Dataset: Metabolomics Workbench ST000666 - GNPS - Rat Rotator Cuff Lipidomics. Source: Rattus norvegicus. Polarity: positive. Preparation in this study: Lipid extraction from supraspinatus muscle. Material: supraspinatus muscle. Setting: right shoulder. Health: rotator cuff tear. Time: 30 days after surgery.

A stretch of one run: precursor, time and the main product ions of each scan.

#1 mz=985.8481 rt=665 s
574.4903/56 599.5026/173 600.5065/252 601.5186/309 602.5218/463 603.5345/59 604.5352/95 683.5956/55 684.6000/121 685.6129/268 686.6157/593 687.6278/467 688.6312/1000 712.6311/65 714.6484/67 963.8351/224 968.8722/532 982.7736/64.

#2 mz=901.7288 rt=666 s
551.5052/36 565.5189/18 579.5339/227 593.5488/343 599.5018/38 600.5051/65 601.5175/184 602.5207/348 603.5327/135 604.5370/240 607.5654/178 621.5801/244 628.5367/16 635.5989/17 649.6082/17 884.7789/96 894.7530/63 894.8398/1000.

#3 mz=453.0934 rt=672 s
217.0175/934 259.0648/1000 397.3874/21 411.0461/152 453.0945/212.

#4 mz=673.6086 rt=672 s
217.0182/375 258.2546/19 259.0642/1000 317.0991/10 367.9550/14 368.8810/14 393.0331/10 411.0485/59 411.3917/12 453.0948/307 453.2075/18 453.2914/14 561.4019/14 591.4990/22 615.1949/19 671.5007/20 673.6125/769.

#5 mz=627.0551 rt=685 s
217.0172/149 238.9996/1000 366.8834/24 393.0359/387 411.0457/13 433.0286/726 450.9792/63 540.8847/12 584.9466/14 609.0466/432 627.0579/179.

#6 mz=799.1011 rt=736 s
217.0175/525 393.0349/28 411.0463/1000 587.0576/81 605.0742/378 781.0815/29 799.1034/189.

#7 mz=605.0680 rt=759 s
217.0174/1000 393.0364/11 411.0465/875 429.0433/35 436.9816/11 587.0517/56 605.0709/129.

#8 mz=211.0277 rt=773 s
59.0521/25 59.0634/16 90.9159/91 108.9269/189 116.9676/59 130.9464/65 132.9630/366 150.9735/54 151.1186/12 153.1028/8 155.0849/8 168.1113/20 168.9835/347 169.0626/25 169.1029/151 170.0789/18 193.0195/205 211.0303/1000.

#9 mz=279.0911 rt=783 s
98.9757/51 136.9270/80 149.0227/702 158.9957/87 159.0325/45 171.0348/22 173.0508/50 177.0061/51 177.0428/27 177.9507/21 195.9593/29 196.9170/31 201.0456/310 205.0853/53 219.0169/21 219.0569/205 219.0889/24 279.0932/1000.

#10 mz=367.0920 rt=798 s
59.0634/1000 155.0811/19 173.1264/28 195.0335/40 216.9453/22 216.9885/34 217.0170/993 217.0536/22 217.1057/42 217.1541/33 223.1095/22 234.9616/123 239.8792/33 252.9652/54 284.1973/24 309.0397/878 340.0842/98 367.0929/502.

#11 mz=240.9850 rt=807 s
54.9890/25 71.9533/49 98.9755/1000 116.9855/48 140.0012/539 158.0120/73 158.9954/160 159.0322/191 177.0060/102 177.0423/97 180.9778/103 181.0281/88 195.0169/17 198.9884/39 199.1420/16 200.0220/74 200.0588/122 218.0708/26.

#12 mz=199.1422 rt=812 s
54.9886/53 56.9670/68 57.9374/62 71.9539/113 97.9918/34 98.9755/1000 116.9845/74 134.9583/26 140.0014/273 157.0962/198 157.9741/286 158.0116/924 158.0477/33 175.9845/194 176.0228/302 180.9765/81 181.1143/92 199.1433/652.

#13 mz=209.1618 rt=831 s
59.0677/66 125.0726/55 130.9463/28 148.9567/316 149.0212/98 167.0874/176 167.1181/431 167.1352/144 209.1606/1000.

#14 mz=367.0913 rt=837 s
59.0629/680 309.0408/1000 309.1936/12 325.1873/10 340.0826/68 367.0944/538.
